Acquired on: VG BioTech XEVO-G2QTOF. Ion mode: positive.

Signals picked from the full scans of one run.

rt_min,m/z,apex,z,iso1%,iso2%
1.76,158.118,5.2e2,-,-,-
1.77,128.108,6.0e2,-,-,-
1.77,242.624,5.4e2,-,-,-
1.78,136.078,9.4e2,-,-,-
1.78,202.144,5.9e2,-,-,-
1.78,136.075,1.0e3,-,-,-
1.80,175.086,1.3e3,-,-,-
1.81,170.043,6.6e2,-,-,-
1.81,122.068,9.9e2,-,-,-
1.82,158.117,7.6e2,-,-,-
1.82,170.045,7.6e2,-,-,-
1.82,243.142,6.4e2,-,-,-
1.82,176.091,9.1e2,-,-,-
1.83,476.119,5.1e2,-,-,-
1.84,176.096,5.5e2,-,-,-
1.85,181.050,5.3e2,-,-,-
1.85,167.076,8.4e2,-,-,-
1.86,133.105,5.2e2,-,-,-
1.86,186.957,8.7e2,-,-,-
1.86,146.060,6.5e2,-,-,-
1.86,322.097,5.6e2,-,-,-
1.87,167.071,1.5e3,-,-,-
1.87,251.136,7.9e2,-,-,-
1.88,212.094,5.3e2,-,-,-
1.88,86.097,1.3e3,-,-,-
1.89,306.152,5.3e2,-,-,-
1.89,241.156,1.3e3,-,-,-
1.89,322.097,5.3e2,-,-,-
1.89,188.128,1.7e3,1,17,-
1.90,241.153,1.3e3,1,19,-
1.90,352.135,9.8e2,-,-,-
1.90,197.080,8.2e2,-,-,-
1.91,181.049,6.6e2,-,-,-
1.91,186.958,6.2e2,-,-,-
1.91,186.074,7.2e2,-,-,-
1.91,128.951,5.9e2,-,-,-
1.92,152.056,6.5e2,-,-,-
1.92,197.081,7.8e2,-,-,-
1.92,205.070,5.4e2,-,-,-
1.93,352.135,5.1e2,-,-,-
1.93,186.077,7.9e2,-,-,-
1.93,269.151,5.1e2,-,-,-
1.93,259.075,7.9e2,-,-,-
1.94,142.123,1.4e3,-,-,-
1.95,178.086,1.3e3,1,14,-
1.95,259.073,6.4e2,-,-,-
1.95,186.956,7.6e2,-,-,-
1.96,163.038,8.8e2,-,-,-
1.96,139.039,8.7e2,-,-,-
1.96,181.050,8.7e2,-,-,-
1.96,346.110,6.8e2,-,-,-
1.96,237.089,1.2e3,-,-,-
1.97,146.059,7.2e2,1,20,-
1.97,237.087,1.6e3,-,-,-
1.97,325.139,9.4e2,-,-,-
1.97,241.150,7.3e2,-,-,-
1.97,256.189,6.2e2,-,-,-
1.97,198.073,6.0e2,-,-,-
1.97,302.084,5.8e2,-,-,-
1.98,265.155,8.7e2,-,-,-
1.98,182.986,5.5e2,-,-,-
1.98,352.133,5.2e2,-,-,-
1.98,291.083,7.8e2,-,-,-
1.99,241.154,8.0e2,-,-,-
1.99,605.236,8.8e2,-,-,-
1.99,474.104,5.1e2,-,-,-
2.00,241.148,5.7e2,-,-,-
2.00,605.226,8.2e2,-,-,-
2.00,203.184,5.3e2,-,-,-
2.00,198.077,1.1e3,-,-,-
2.00,302.085,7.7e2,-,-,-
2.01,241.159,5.8e2,-,-,-
2.01,144.102,1.2e3,-,-,-
2.01,363.156,6.0e2,-,-,-
2.01,222.098,5.4e2,-,-,-
2.01,204.084,8.9e2,-,-,-
2.01,173.568,5.3e2,-,-,-
2.01,306.151,5.6e2,-,-,-
2.02,254.159,6.1e2,-,-,-
2.02,186.957,7.4e2,-,-,-
2.02,259.076,1.0e3,-,-,-
2.02,124.039,8.8e2,-,-,-
2.02,353.143,6.9e2,-,-,-
2.03,130.966,1.2e3,-,-,-
2.03,302.090,5.3e2,-,-,-
2.03,306.155,5.7e2,-,-,-
2.04,306.103,8.4e2,-,-,-
2.04,233.987,5.6e2,-,-,-
2.04,303.086,1.0e3,-,-,-
2.05,480.244,1.4e3,1,27,-
2.05,605.238,1.0e3,-,-,-
2.05,306.099,1.1e3,1,16,-
2.05,400.146,5.3e2,-,-,-
2.05,303.083,1.5e3,-,-,-
2.05,233.983,8.6e2,-,-,-
2.05,474.103,6.2e2,-,-,-
2.06,229.108,6.5e2,-,-,-
2.06,432.224,1.3e3,-,-,-
2.06,145.050,8.8e2,-,-,-
2.06,169.105,7.7e2,-,-,-
2.06,474.108,6.8e2,-,-,-
2.06,383.145,5.3e2,-,-,-
2.06,318.034,7.3e2,-,-,-
2.06,166.087,5.7e2,-,-,-
2.06,351.104,5.4e2,-,-,-
2.07,480.230,5.8e2,-,-,-
2.07,127.039,7.3e2,-,-,-
2.07,229.105,6.4e2,-,-,-
2.07,172.061,8.8e2,-,-,-
2.07,258.096,8.5e2,-,-,-
2.07,216.087,5.4e2,-,-,-
2.08,432.220,1.1e3,1,32,-
2.08,327.121,7.9e2,-,-,-
2.09,251.141,1.0e3,-,-,-
2.09,474.100,5.9e2,-,-,-
2.12,186.954,6.0e2,-,-,-
2.12,210.076,5.2e2,-,-,-
2.12,182.985,5.2e2,-,-,-
2.12,271.075,1.4e3,1,16,-
2.12,200.093,6.9e2,-,-,-
2.13,293.115,1.7e3,-,-,-
2.14,183.121,9.1e2,-,-,-
2.14,606.237,1.5e3,-,-,-
2.14,169.049,7.4e2,-,-,-
2.15,426.013,5.7e2,-,-,-
2.15,190.108,7.9e2,-,-,-
2.16,179.033,9.9e2,-,-,-
2.16,467.051,1.6e3,-,-,-
2.17,181.049,9.3e2,-,-,-
2.17,152.072,5.1e2,-,-,-
2.17,259.132,6.0e2,-,-,-
2.17,411.068,1.5e3,-,-,-
2.17,426.024,9.8e2,-,-,-
2.17,313.091,7.6e2,-,-,-
2.17,468.054,5.3e2,-,-,-
2.18,321.095,1.1e3,-,-,-
2.18,197.044,1.1e3,-,-,-
2.18,796.114,8.9e2,-,-,-
2.18,400.148,6.3e2,-,-,-
2.18,371.097,1.7e3,-,-,-
2.18,409.053,7.4e2,-,-,-
2.18,168.065,5.7e2,-,-,-
2.18,356.105,1.5e3,-,-,-
2.19,400.141,6.9e2,1,22,-
2.19,328.200,6.5e2,-,-,-
2.19,141.959,6.0e2,-,-,-
2.19,426.019,7.9e2,1,40,-
2.19,798.130,6.4e2,-,-,-
2.19,354.091,5.2e2,-,-,-
2.19,259.128,9.2e2,-,-,-
2.19,111.044,5.5e2,-,-,-
2.19,139.039,1.3e3,-,-,-
2.19,318.155,6.1e2,-,-,-
2.20,234.109,7.6e2,-,-,-
2.20,426.023,5.8e2,-,-,-
2.21,156.102,1.2e3,-,-,-
2.21,249.127,5.7e2,-,-,-
2.21,400.147,1.1e3,-,-,-
2.21,318.155,6.1e2,-,-,-
2.21,234.113,1.2e3,1,18,-
2.22,337.091,7.4e2,-,-,-
2.22,427.203,1.7e3,-,-,-
2.22,253.145,7.8e2,-,-,-
2.22,411.072,6.1e2,-,-,-
2.23,249.122,5.4e2,-,-,-
2.23,341.087,5.4e2,-,-,-
2.23,459.159,5.6e2,-,-,-
2.23,427.207,1.8e3,1,24,-
2.23,123.044,1.4e3,-,-,-
2.23,138.055,7.8e2,-,-,-
2.24,181.050,1.0e3,-,-,-
2.24,411.063,5.9e2,-,-,-
2.24,337.086,5.4e2,-,-,-
2.24,373.113,1.6e3,-,-,-
2.25,147.066,8.7e2,-,-,-
2.25,341.092,6.1e2,-,-,-
2.25,458.149,1.1e3,-,-,-
2.25,153.054,5.9e2,-,-,-
2.25,411.068,7.7e2,-,-,-
2.25,157.050,1.1e3,-,-,-
2.25,167.071,7.9e2,-,-,-
2.26,467.051,9.5e2,-,-,-
2.26,307.090,9.4e2,-,-,-
2.26,373.112,1.2e3,1,26,-
2.26,327.109,6.3e2,-,-,-
2.26,341.089,5.4e2,-,-,-
2.27,209.092,6.1e2,-,-,-
2.27,373.118,1.5e3,-,-,-
2.27,149.023,7.8e2,-,-,-
2.27,289.081,7.6e2,-,-,-
2.27,129.055,7.1e2,-,-,-
2.28,158.073,8.5e2,-,-,-
2.28,361.139,7.9e2,-,-,-
2.28,458.168,5.8e2,-,-,-
2.28,121.084,5.1e2,-,-,-
2.29,135.068,1.3e3,-,-,-
2.29,283.168,6.1e2,-,-,-
2.29,167.090,1.2e3,-,-,-
2.29,361.139,1.1e3,-,-,-
2.29,337.139,5.7e2,-,-,-
2.30,427.202,8.9e2,-,-,-
2.30,304.142,5.9e2,-,-,-
2.30,182.118,1.3e3,1,13,-
2.30,261.084,6.8e2,-,-,-
2.31,137.060,1.1e3,-,-,-
2.31,182.986,5.6e2,-,-,-
2.31,197.081,1.6e3,-,-,-
2.31,168.066,1.3e3,1,16,-
2.31,308.094,6.4e2,-,-,-
2.31,182.083,5.6e2,-,-,-
2.31,158.070,1.0e3,-,-,-
2.32,283.166,1.7e3,1,21,-
2.32,261.088,8.7e2,-,-,-
2.33,290.088,5.1e2,-,-,-
2.34,138.054,6.4e2,-,-,-
2.34,158.003,5.9e2,-,-,-
2.34,158.082,5.4e2,-,-,-
2.35,221.093,1.2e3,-,-,-
2.35,589.236,6.0e2,-,-,-
2.35,449.225,7.2e2,-,-,-
2.36,164.071,1.6e3,-,-,-
2.36,619.245,5.9e2,-,-,-
2.37,337.140,1.4e3,1,20,-
2.37,384.116,5.3e2,-,-,-
2.37,605.235,1.6e3,-,-,-
2.38,158.115,1.3e3,-,-,-
2.38,382.186,7.8e2,1,33,-
2.38,359.089,6.2e2,-,-,-
2.38,308.092,5.4e2,-,-,-
2.38,385.114,8.7e2,-,-,-
2.38,384.116,6.6e2,-,-,-
2.39,320.171,1.8e3,1,20,-
2.39,186.959,6.6e2,-,-,-
2.39,169.050,6.4e2,-,-,-
2.39,605.216,5.8e2,-,-,-
2.39,707.234,5.4e2,-,-,-
2.40,186.957,8.9e2,-,-,-
2.40,355.102,6.0e2,-,-,-
2.40,139.038,6.2e2,-,-,-
2.40,707.227,5.4e2,-,-,-
2.40,249.119,5.1e2,-,-,-
2.41,171.066,8.0e2,-,-,-
2.41,202.108,7.8e2,-,-,-
2.42,139.040,6.2e2,-,-,-
2.42,270.080,6.3e2,-,-,-
2.43,235.115,8.1e2,-,-,-
2.43,138.056,1.5e3,1,13,-
2.43,606.267,5.2e2,-,-,-
2.44,606.293,1.2e3,-,-,-
2.44,183.084,5.9e2,-,-,-
2.44,265.117,6.7e2,-,-,-
2.44,221.126,6.5e2,-,-,-
2.44,235.118,9.6e2,-,-,-
2.45,338.146,6.6e2,-,-,-
2.45,158.120,5.2e2,-,-,-
2.45,517.155,1.1e3,-,-,-
2.45,195.064,5.6e2,-,-,-
2.45,337.092,5.4e2,-,-,-
2.46,164.071,1.6e3,-,-,-
2.46,155.034,8.5e2,-,-,-
2.46,284.168,1.1e3,-,-,-
2.46,177.055,6.0e2,-,-,-
2.47,577.298,5.6e2,-,-,-
2.47,371.102,7.0e2,-,-,-
2.47,356.146,6.5e2,-,-,-
2.47,409.148,5.5e2,-,-,-
2.48,355.103,1.1e3,-,-,-
2.48,182.986,7.1e2,-,-,-
2.48,167.071,5.3e2,-,-,-
2.48,606.235,7.2e2,-,-,-
2.49,337.090,7.5e2,-,-,-
2.52,147.044,7.8e2,-,-,-
2.52,186.959,5.6e2,-,-,-
2.52,117.055,7.2e2,-,-,-
2.52,353.088,5.2e2,-,-,-
2.53,361.692,5.5e2,-,-,-
2.54,240.162,5.5e2,-,-,-
2.54,154.086,8.4e2,-,-,-
2.54,207.049,1.2e3,-,-,-
2.55,153.055,1.6e3,-,-,-
2.55,281.102,1.1e3,-,-,-
2.56,213.076,1.3e3,1,11,-
2.56,209.153,5.8e2,-,-,-
2.57,195.066,1.3e3,-,-,-
2.57,177.055,5.4e2,-,-,-
2.57,130.966,8.2e2,-,-,-
2.57,342.213,1.4e3,-,-,-
2.57,182.987,5.7e2,-,-,-
2.58,135.101,9.9e2,-,-,-
2.58,281.100,1.8e3,-,-,-
2.58,213.074,6.8e2,-,-,-
2.58,449.171,6.6e2,1,23,-
2.58,299.114,6.6e2,-,-,-
2.59,319.096,5.9e2,-,-,-
2.59,456.144,7.9e2,-,-,-
2.60,449.165,6.1e2,-,-,-
2.60,138.065,5.7e2,-,-,-
2.60,517.151,5.4e2,-,-,-
2.61,373.194,5.3e2,-,-,-
2.61,181.051,6.9e2,-,-,-
2.63,189.092,7.3e2,-,-,-
2.64,158.082,5.1e2,-,-,-
2.64,273.062,5.2e2,-,-,-
2.64,186.957,8.0e2,-,-,-
2.65,354.114,7.6e2,-,-,-
2.65,808.110,6.3e2,-,-,-
2.65,182.984,5.6e2,-,-,-
2.65,257.650,5.1e2,-,-,-
2.65,1417.398,7.4e2,-,-,-
2.65,404.230,6.1e2,-,-,-
2.65,735.663,7.1e2,-,-,-
2.65,110.020,8.5e2,-,-,-
2.66,516.120,1.4e3,-,-,-
2.66,266.162,1.1e3,-,-,-
2.66,356.115,6.9e2,-,-,-
2.66,706.161,1.2e3,-,-,-
2.66,205.120,6.8e2,-,-,-
2.66,1416.373,8.2e2,1,122,-
2.67,804.137,9.5e2,-,-,-
2.67,736.154,8.8e2,2,52,-
2.67,801.120,5.3e2,-,-,-
2.67,706.179,1.3e3,-,-,-
2.67,736.665,5.6e2,-,-,-
2.67,735.145,5.2e2,-,-,-
2.67,518.138,1.2e3,-,-,-
2.67,735.652,8.7e2,-,-,-
2.67,805.143,6.0e2,-,-,-
2.67,1415.370,9.5e2,-,-,-
2.67,763.113,5.4e2,-,-,-
2.68,1418.388,7.4e2,-,-,-
2.68,205.123,1.1e3,1,17,-
2.68,808.105,7.0e2,-,-,-
2.68,167.069,5.3e2,-,-,-
2.68,151.076,1.3e3,1,8,-
2.68,706.171,1.7e3,-,-,-
2.68,711.215,9.0e2,-,-,-
2.68,500.127,5.9e2,-,-,-
2.69,803.117,9.4e2,-,-,-
2.69,323.059,7.9e2,-,-,-
2.69,243.086,5.5e2,-,-,-
2.69,1415.353,6.9e2,-,-,-
2.69,183.066,1.1e3,-,-,-
2.69,747.151,5.3e2,-,-,-
2.69,708.190,1.0e3,-,-,-
2.69,236.149,6.4e2,-,-,-
2.69,1417.410,5.1e2,-,-,-
2.70,248.129,1.0e3,-,-,-
2.70,518.132,7.2e2,-,-,-
2.70,181.049,5.9e2,-,-,-
2.70,178.059,5.5e2,-,-,-
2.70,182.985,5.7e2,-,-,-
2.70,804.123,6.1e2,-,-,-
2.70,217.071,5.8e2,-,-,-
2.70,684.235,8.7e2,-,-,-
2.70,147.044,6.5e2,-,-,-
2.71,205.121,6.2e2,-,-,-
2.71,227.093,8.6e2,-,-,-
2.71,442.160,7.5e2,-,-,-
2.71,160.080,6.6e2,-,-,-
2.72,711.215,7.2e2,-,-,-
2.72,718.113,5.3e2,-,-,-
2.72,684.225,1.0e3,-,-,-
2.72,251.138,7.2e2,-,-,-
2.72,809.123,7.7e2,-,-,-
2.72,747.156,5.4e2,-,-,-
2.72,236.147,6.3e2,-,-,-
2.73,321.145,1.3e3,-,-,-
2.73,169.050,1.8e3,-,-,-
2.73,708.198,9.4e2,-,-,-
2.73,684.233,5.9e2,-,-,-
2.74,166.084,8.6e2,-,-,-
2.74,289.113,6.8e2,-,-,-
2.74,1418.358,5.5e2,-,-,-
2.74,167.073,5.5e2,-,-,-
2.74,747.165,7.8e2,-,-,-
2.74,346.136,5.1e2,-,-,-
2.75,287.116,1.7e3,-,-,-
2.75,809.117,1.3e3,1,31,-
2.75,1418.417,7.7e2,1,33,-
2.75,737.161,6.1e2,-,-,-
2.75,321.146,1.1e3,-,-,-
2.75,727.233,5.3e2,-,-,-
2.75,718.119,1.1e3,-,-,-
2.75,1089.742,9.8e2,-,-,-
2.75,734.645,5.6e2,-,-,-
2.75,1115.184,5.1e2,-,-,-
2.75,356.106,9.9e2,-,-,-
2.75,763.119,9.5e2,-,-,-
2.75,735.654,1.3e3,-,-,-
2.75,761.104,6.1e2,2,55,-
2.75,1471.278,6.1e2,-,-,-
2.75,447.114,1.3e3,-,-,-
2.75,716.109,1.1e3,-,-,-
2.76,1090.750,9.1e2,-,-,-
2.76,735.153,8.1e2,-,-,-
2.76,1471.307,8.0e2,1,51,-
2.76,913.205,7.8e2,2,74,-
2.76,559.112,6.7e2,2,46,-
2.76,382.058,6.2e2,-,-,-
2.76,1469.284,5.4e2,-,-,-
